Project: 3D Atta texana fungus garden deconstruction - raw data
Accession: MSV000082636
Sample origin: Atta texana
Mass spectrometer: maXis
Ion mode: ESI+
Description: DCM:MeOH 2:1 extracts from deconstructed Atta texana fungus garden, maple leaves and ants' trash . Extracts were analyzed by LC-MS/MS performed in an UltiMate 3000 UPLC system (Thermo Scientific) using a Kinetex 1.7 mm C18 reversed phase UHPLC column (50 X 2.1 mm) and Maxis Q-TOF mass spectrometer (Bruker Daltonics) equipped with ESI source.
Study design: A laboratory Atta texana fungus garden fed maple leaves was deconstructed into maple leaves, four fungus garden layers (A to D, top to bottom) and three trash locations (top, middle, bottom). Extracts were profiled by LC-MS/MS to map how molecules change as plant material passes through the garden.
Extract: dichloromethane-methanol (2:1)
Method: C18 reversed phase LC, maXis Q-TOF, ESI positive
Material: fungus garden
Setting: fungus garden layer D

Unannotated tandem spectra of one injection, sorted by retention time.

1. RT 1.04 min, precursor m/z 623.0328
269.9368 5
289.9422 7
290.9272 5
329.9584 5
331.9545 10
351.9591 10
352.9420 4
353.9513 5
393.9686 21
411.9833 4
413.9759 14
415.9726 10
455.9873 18
457.9865 5
475.9929 24
477.9882 38
478.9871 4
540.0069 100
541.0119 10
558.0180 33
559.0208 4
623.0329 94

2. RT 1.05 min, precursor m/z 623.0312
269.9334 4
287.9450 4
289.9425 6
291.9381 4
331.9527 11
333.9498 4
351.9599 7
373.9633 4
393.9690 21
413.9755 14
415.9712 14
455.9858 15
457.9820 7
475.9943 21
477.9898 37
540.0062 96
541.0079 13
558.0170 30
559.0209 4
623.0321 100

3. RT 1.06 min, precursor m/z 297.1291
99.0440 5
105.0687 7
111.0372 4
119.0818 3
120.0802 3
135.0825 6
147.0802 5
162.0871 3
164.0918 6
186.0904 4
189.0830 5
193.0484 3
203.0558 4
205.0646 3
207.1030 4
235.0919 3
237.0847 4
246.0361 4
255.1315 3
279.1174 8
295.1269 3
297.1307 100

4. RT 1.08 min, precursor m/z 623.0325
269.9343 4
287.9473 4
289.9422 5
329.9575 4
331.9526 10
333.9514 4
351.9583 8
353.9532 4
393.9691 18
413.9756 12
415.9718 11
455.9869 17
457.9815 5
475.9919 21
477.9882 36
540.0054 94
541.0111 11
558.0170 30
623.0309 100

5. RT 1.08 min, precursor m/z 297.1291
95.0464 3
120.0784 3
135.0755 4
136.0381 2
139.0741 2
147.0762 3
149.0657 3
152.0667 3
165.0918 3
179.0662 3
186.0869 2
208.0541 2
218.1136 2
232.1313 2
234.1535 2
247.0524 2
278.1361 3
278.1736 3
279.1151 4
280.1262 3
295.1169 3
297.1292 100

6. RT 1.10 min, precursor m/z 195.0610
105.0664 9
106.0596 3
107.0460 9
109.0615 10
111.0763 5
118.0637 6
119.0847 4
120.0548 3
120.0769 29
133.0983 7
134.0933 100
135.0415 10
135.0751 7
135.0968 10
136.0724 16
137.0555 7
137.0794 7
151.0721 4
164.0680 3
165.0558 3
178.0852 4
181.0735 3

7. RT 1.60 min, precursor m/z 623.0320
269.9373 4
287.9469 4
289.9420 8
291.9381 4
329.9558 4
331.9522 11
349.9622 4
351.9579 10
353.9526 5
393.9693 23
395.9643 4
413.9762 16
415.9698 14
455.9867 18
457.9827 5
475.9927 23
477.9871 38
478.9880 4
540.0051 100
541.0078 13
558.0156 31
623.0311 86

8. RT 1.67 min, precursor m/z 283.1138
96.0402 9
97.0608 10
119.0850 19
120.0749 9
121.0612 12
125.0578 8
133.0961 12
135.0745 9
135.1092 8
145.0964 9
147.0775 11
151.0383 12
161.0941 11
163.1095 8
175.1084 11
181.0859 16
191.1068 10
207.0998 10
265.1081 18
281.0991 10
281.1311 8
283.1127 100

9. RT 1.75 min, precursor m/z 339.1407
109.0656 17
146.0924 10
147.1140 9
152.0651 16
154.0905 11
155.0666 10
179.0286 11
193.0498 9
199.1094 9
199.1291 9
202.1225 9
203.0565 9
203.1040 16
207.0955 11
221.0782 10
234.1534 11
277.0973 9
282.1033 9
321.1263 24
323.0987 9
337.1288 12
339.1400 100

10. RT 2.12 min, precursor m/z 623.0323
269.9344 4
289.9407 7
291.9381 5
311.9464 5
329.9571 4
331.9533 10
333.9492 4
351.9605 7
353.9528 6
373.9629 5
393.9697 23
413.9755 13
415.9711 15
455.9879 20
457.9820 6
475.9937 24
477.9890 39
540.0064 100
541.0096 11
558.0159 32
559.0228 5
623.0320 93

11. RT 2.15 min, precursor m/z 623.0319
245.9340 4
269.9352 5
287.9450 5
289.9426 8
329.9552 5
331.9526 12
333.9475 5
351.9587 9
353.9532 5
373.9635 6
393.9699 24
395.9661 5
413.9760 16
415.9715 16
455.9863 22
457.9823 7
475.9928 26
477.9877 41
540.0054 100
541.0062 13
558.0163 37
623.0318 93

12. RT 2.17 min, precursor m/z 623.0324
269.9350 5
289.9397 7
290.9291 4
329.9551 6
331.9530 14
333.9485 5
351.9587 9
353.9536 5
373.9653 4
393.9698 24
395.9653 4
413.9763 17
415.9703 14
455.9857 21
457.9819 7
475.9931 22
477.9865 36
540.0057 100
541.0082 13
558.0162 36
559.0198 4
623.0317 98
